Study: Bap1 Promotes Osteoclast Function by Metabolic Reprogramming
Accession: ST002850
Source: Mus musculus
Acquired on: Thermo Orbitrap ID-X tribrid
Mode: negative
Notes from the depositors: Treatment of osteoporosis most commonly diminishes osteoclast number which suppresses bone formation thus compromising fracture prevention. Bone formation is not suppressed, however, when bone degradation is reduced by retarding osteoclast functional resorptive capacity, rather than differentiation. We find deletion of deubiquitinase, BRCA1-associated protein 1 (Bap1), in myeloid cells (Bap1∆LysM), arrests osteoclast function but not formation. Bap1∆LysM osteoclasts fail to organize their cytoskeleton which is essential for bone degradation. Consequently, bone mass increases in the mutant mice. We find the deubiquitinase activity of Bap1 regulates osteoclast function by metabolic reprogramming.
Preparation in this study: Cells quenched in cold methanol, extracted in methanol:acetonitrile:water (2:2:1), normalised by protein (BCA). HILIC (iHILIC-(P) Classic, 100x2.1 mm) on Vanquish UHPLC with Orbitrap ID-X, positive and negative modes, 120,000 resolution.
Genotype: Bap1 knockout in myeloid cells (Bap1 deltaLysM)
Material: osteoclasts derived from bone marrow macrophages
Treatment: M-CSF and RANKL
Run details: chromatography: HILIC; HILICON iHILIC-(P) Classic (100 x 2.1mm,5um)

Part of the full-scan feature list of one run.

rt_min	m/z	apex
3.04	439.877	2.1e3
3.04	184.061	2.0e3
3.04	115.030	1.7e3
3.04	283.068	1.7e3
3.04	233.924	1.5e3
3.07	187.072	6.4e3
3.07	231.046	1.9e3
3.07	152.884	1.7e3
3.07	139.076	1.4e3
3.10	232.925	9.4e3
3.10	257.925	5.0e3
3.10	297.193	4.4e3
3.10	170.046	1.4e3
3.13	95.980	2.2e4
3.13	258.921	2.1e4
3.13	162.042	2.1e4
3.13	141.021	3.4e3
3.13	336.899	3.1e3
3.13	119.036	3.0e3
3.13	187.061	2.4e3
3.13	380.905	2.1e3
3.13	331.149	2.0e3
3.13	161.082	1.8e3
3.13	205.072	1.6e3
3.13	210.939	1.4e3
3.13	722.509	1.4e3
3.13	152.072	1.4e3
3.13	219.087	1.3e3
3.13	119.947	1.2e3
3.16	94.925	2.2e4
3.16	96.977	1.3e4
3.16	173.495	5.7e3
3.16	229.108	1.8e3
3.16	197.068	1.5e3
3.16	154.051	1.3e3
3.19	132.954	1.5e4
3.19	155.108	1.8e3
3.19	484.881	1.4e3
3.19	163.039	1.4e3
3.22	135.895	2.8e4
3.22	245.103	2.5e3
3.22	220.147	2.0e3
3.22	185.057	2.0e3
3.22	289.130	1.8e3
3.22	88.988	1.4e3
3.22	155.082	1.3e3
3.22	166.027	1.2e3
3.25	199.038	5.4e3
3.25	150.887	2.1e3
3.25	138.020	2.0e3
3.25	159.031	1.6e3
3.25	435.892	1.5e3
3.25	154.026	1.4e3
3.25	419.178	1.3e3
3.28	132.954	1.9e4
3.28	201.054	1.6e4
3.28	156.041	5.6e3
3.28	311.912	5.5e3
3.28	185.093	2.3e3
3.28	134.898	2.0e3
3.28	155.947	1.5e3
3.31	151.026	2.2e4
3.31	94.980	2.1e4
3.31	126.905	1.4e4
3.31	170.997	1.0e4
3.31	187.019	6.1e3
3.31	259.921	3.5e3
3.31	269.051	3.3e3
3.31	233.103	2.5e3
3.31	189.077	2.3e3
3.31	149.047	2.3e3
3.31	239.004	2.0e3
3.31	177.077	1.9e3
3.31	334.913	1.9e3
3.31	243.160	1.8e3
3.31	341.137	1.4e3
3.31	172.098	1.4e3
3.31	131.036	1.2e3
3.31	166.062	1.2e3
3.34	136.863	7.2e3
3.34	117.030	4.7e3
3.34	108.020	2.8e3
3.34	217.108	2.6e3
3.34	399.274	2.0e3
3.34	208.073	1.9e3
3.34	182.022	1.8e3
3.34	234.931	1.7e3
3.34	158.036	1.4e3
3.34	243.088	1.4e3
3.37	135.030	2.2e4
3.37	185.022	1.8e4
3.37	329.922	1.1e4
3.37	147.045	9.9e3
3.37	286.912	5.8e3
3.37	239.044	4.4e3
3.37	153.007	3.7e3
3.37	211.931	3.4e3
3.37	131.957	3.3e3
3.37	110.036	2.7e3
3.37	153.030	2.5e3
3.37	80.975	2.1e3
3.37	435.894	2.0e3
3.37	317.161	2.0e3
3.37	157.052	1.9e3
3.37	169.062	1.7e3
3.37	714.332	1.6e3
3.37	303.145	1.5e3
3.37	241.041	1.5e3
3.40	151.026	2.9e4
3.40	132.868	2.9e4
3.40	312.908	2.4e4
3.40	200.048	2.1e4
3.40	276.932	1.9e4
3.40	262.060	1.9e4
3.40	202.045	1.3e4
3.40	209.934	9.7e3
3.40	203.067	7.6e3
3.40	264.057	5.9e3
3.40	226.083	4.6e3
3.40	434.893	2.8e3
3.40	215.033	2.4e3
3.40	356.915	2.3e3
3.40	212.929	2.2e3
3.40	253.019	2.2e3
3.40	433.896	2.2e3
3.40	278.929	2.0e3
3.40	728.146	1.9e3
3.40	121.031	1.7e3
3.40	138.860	1.6e3
3.40	176.961	1.6e3
3.43	621.315	9.5e3
3.43	235.073	2.6e3
3.43	223.029	2.0e3
3.43	436.890	2.0e3
3.46	94.925	3.4e4
3.46	621.322	1.1e4
3.46	72.943	1.0e4
3.46	585.345	4.7e3
3.46	260.918	2.0e3
3.46	165.067	1.6e3
3.46	94.005	1.5e3
3.49	205.075	3.3e3
3.49	130.996	3.2e3
3.49	94.983	2.8e3
3.49	157.025	2.3e3
3.49	306.021	1.6e3
3.52	225.024	3.3e4
3.52	114.936	3.0e4
3.52	135.030	2.3e4
3.52	434.295	1.8e4
3.52	207.014	1.6e4
3.52	463.354	9.3e3
3.52	224.028	9.2e3
3.52	480.370	6.4e3
3.52	206.017	3.8e3
3.52	303.002	3.4e3
3.52	363.572	3.0e3
3.52	182.989	2.2e3
3.52	197.068	1.5e3
3.52	242.961	1.5e3
3.55	121.051	3.0e4
3.55	70.946	1.4e4
3.55	163.007	1.2e4
3.55	110.899	3.8e3
3.55	125.946	2.6e3
3.55	148.052	1.7e3
3.58	157.027	2.8e4
3.58	95.980	1.8e4
3.58	159.024	1.1e4
3.58	198.017	5.9e3
3.61	196.065	2.7e4
3.61	126.905	2.4e4
3.61	116.928	2.2e4
3.61	105.019	2.2e4
3.61	169.098	1.5e4
3.61	291.210	1.4e4
3.61	96.977	1.3e4
3.61	119.025	9.7e3
3.61	279.233	8.9e3
3.61	181.072	8.8e3
3.61	417.180	8.1e3
3.61	137.036	8.1e3
3.61	135.045	8.1e3
3.61	106.041	7.7e3
3.61	269.212	7.7e3
3.61	331.149	6.8e3
3.61	261.001	5.8e3
3.61	154.087	5.6e3
3.61	205.075	5.6e3
3.61	150.056	5.5e3
3.61	308.099	5.4e3
3.61	270.813	5.0e3
3.61	277.931	4.0e3
3.61	133.041	3.9e3
3.61	152.047	3.8e3
3.61	265.148	3.8e3
3.61	150.889	3.7e3
3.61	144.057	3.6e3
3.61	122.036	3.4e3
3.61	185.118	3.2e3
